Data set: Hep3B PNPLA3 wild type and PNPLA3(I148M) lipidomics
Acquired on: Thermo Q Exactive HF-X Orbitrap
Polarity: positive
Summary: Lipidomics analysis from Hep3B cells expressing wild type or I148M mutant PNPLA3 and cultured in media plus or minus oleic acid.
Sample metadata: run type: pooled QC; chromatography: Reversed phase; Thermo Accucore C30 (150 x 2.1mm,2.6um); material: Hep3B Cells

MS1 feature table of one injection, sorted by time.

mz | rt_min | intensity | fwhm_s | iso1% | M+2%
1005.857 | 22.40 | 8.5e5 | 21 | 93 | -
1021.964 | 22.40 | 8.2e5 | 4 | 86 | -
247.242 | 22.40 | 7.7e5 | 4 | - | -
203.179 | 22.40 | 7.6e5 | 4 | - | -
737.696 | 22.40 | 7.4e5 | 4 | - | -
313.289 | 22.40 | 7.3e5 | 4 | - | -
219.211 | 22.40 | 6.3e5 | 4 | - | -
603.534 | 22.42 | 1.9e6 | 5 | 61 | -
1641.543 | 22.42 | 1.6e6 | 6 | 107 | 80
689.644 | 22.43 | 5.0e6 | 7 | 45 | 13
1012.926 | 22.43 | 3.6e6 | 5 | 61 | -
1031.973 | 22.43 | 1.2e6 | 8 | - | -
1615.526 | 22.43 | 1.1e6 | 6 | 111 | 71
540.447 | 22.43 | 1.0e6 | 184 | 39 | -
1933.803 | 22.45 | 1.9e6 | 5 | 108 | 80
512.301 | 22.45 | 9.1e5 | 188 | - | -
1092.990 | 22.45 | 8.8e5 | 6 | 81 | -
394.353 | 22.45 | 8.7e5 | 86 | - | -
537.535 | 22.45 | 8.6e5 | 190 | - | -
1018.936 | 22.47 | 6.7e6 | 6 | 66 | 21
577.519 | 22.47 | 3.5e6 | 5 | 35 | -
983.832 | 22.47 | 2.2e6 | 4 | - | -
1907.789 | 22.47 | 2.0e6 | 5 | 147 | 94
565.566 | 22.47 | 1.0e6 | 185 | - | -
708.609 | 22.47 | 6.5e5 | 70 | - | -
944.901 | 22.47 | 5.6e5 | 6 | - | -
954.234 | 22.48 | 9.7e5 | 8 | - | -
971.709 | 22.48 | 9.2e5 | 6 | - | -
972.725 | 22.48 | 6.5e5 | 8 | - | -
663.628 | 22.50 | 3.3e6 | 7 | 52 | -
1881.775 | 22.50 | 9.3e5 | 3 | 118 | 78
717.612 | 22.50 | 9.3e5 | 156 | - | -
211.133 | 22.50 | 8.5e5 | 186 | - | -
1630.543 | 22.50 | 5.6e5 | 4 | - | -
1028.960 | 22.51 | 5.2e6 | 6 | 76 | 42
551.503 | 22.51 | 1.4e6 | 5 | 42 | -
906.886 | 22.51 | 1.1e6 | 5 | 54 | -
986.885 | 22.51 | 6.7e5 | 35 | - | -
710.681 | 22.51 | 6.6e5 | 5 | 51 | -
941.851 | 22.53 | 6.6e6 | 5 | 65 | 26
992.921 | 22.53 | 3.1e6 | 5 | 67 | 22
957.825 | 22.53 | 1.8e6 | 5 | 64 | 24
826.743 | 22.54 | 2.8e6 | 5 | 51 | 15
760.689 | 22.56 | 7.0e5 | 16 | - | -
1283.068 | 22.62 | 6.5e5 | 6 | 90 | 53
1007.899 | 22.64 | 1.6e6 | 6 | 62 | 21
998.892 | 22.64 | 1.1e6 | 5 | 70 | 61
1058.968 | 22.64 | 5.8e5 | 7 | 84 | 30
750.712 | 22.66 | 2.4e6 | 6 | - | -
946.916 | 22.68 | 2.6e6 | 6 | 75 | 28
1047.929 | 22.68 | 1.4e6 | 6 | 69 | 31
703.654 | 22.68 | 1.0e6 | 119 | 29 | -
1483.391 | 22.68 | 1.0e6 | 5 | 117 | 69
997.855 | 22.68 | 6.2e5 | 6 | 66 | -
981.883 | 22.70 | 1.9e6 | 6 | 79 | -
1263.186 | 22.70 | 1.3e6 | 6 | 106 | 46
1069.987 | 22.70 | 1.1e6 | 6 | 64 | 25
1032.952 | 22.70 | 9.7e5 | 6 | 62 | 25
1068.987 | 22.70 | 6.6e5 | 16 | - | -
647.633 | 22.71 | 1.7e6 | 6 | 50 | -
925.856 | 22.71 | 7.7e5 | 5 | 49 | -
920.900 | 22.73 | 6.7e6 | 6 | 70 | 24
955.866 | 22.73 | 7.2e5 | 6 | 63 | -
874.786 | 22.73 | 6.1e5 | 105 | - | -
1092.989 | 22.74 | 7.6e5 | 6 | 90 | 38
1212.989 | 22.76 | 1.4e6 | 6 | 101 | 48
1436.311 | 22.77 | 2.4e6 | 5 | 97 | 57
1076.014 | 22.77 | 1.1e6 | 5 | 81 | 33
780.722 | 22.77 | 8.6e5 | 5 | 46 | -
1414.331 | 22.77 | 6.9e5 | 5 | 100 | 53
243.211 | 22.77 | 6.0e5 | 5 | - | -
894.885 | 22.79 | 2.9e6 | 5 | 53 | 20
621.619 | 22.79 | 1.4e6 | 8 | 38 | -
751.713 | 22.79 | 1.4e6 | 13 | 51 | -
1066.973 | 22.79 | 1.1e6 | 6 | 71 | -
1483.389 | 22.80 | 5.8e5 | 6 | - | -
776.728 | 22.82 | 1.3e6 | 7 | 65 | 24
1457.375 | 22.82 | 1.3e6 | 6 | 125 | 96
663.639 | 22.83 | 7.6e5 | 145 | - | -
1021.913 | 22.88 | 4.3e6 | 6 | 76 | 26
1072.984 | 22.88 | 1.7e6 | 6 | 81 | 36
1037.887 | 22.88 | 1.4e6 | 6 | 67 | 29
1045.978 | 22.88 | 9.4e5 | 6 | - | -
802.743 | 22.88 | 8.6e5 | 6 | 64 | -
1040.957 | 22.88 | 7.3e5 | 6 | 55 | -
717.674 | 22.90 | 1.1e6 | 7 | 41 | 14
760.583 | 22.90 | 1.0e6 | 188 | 52 | -
1057.991 | 22.90 | 6.6e5 | 7 | 82 | -
1056.988 | 22.90 | 6.0e5 | 7 | - | -
1027.911 | 22.91 | 9.4e5 | 168 | 71 | -
995.898 | 22.93 | 6.8e6 | 6 | 71 | 24
1046.968 | 22.93 | 3.1e6 | 6 | 73 | 31
1011.869 | 22.93 | 1.9e6 | 6 | 79 | 29
577.518 | 22.93 | 1.3e6 | 5 | 33 | -
691.660 | 22.93 | 1.1e6 | 9 | 46 | -
496.421 | 22.93 | 9.3e5 | 157 | - | -
1032.984 | 22.93 | 8.6e5 | 6 | 60 | 25
698.681 | 22.96 | 6.6e5 | 5 | 45 | -
1379.328 | 22.97 | 2.4e6 | 5 | 94 | 57
934.916 | 22.97 | 6.6e5 | 7 | 60 | -
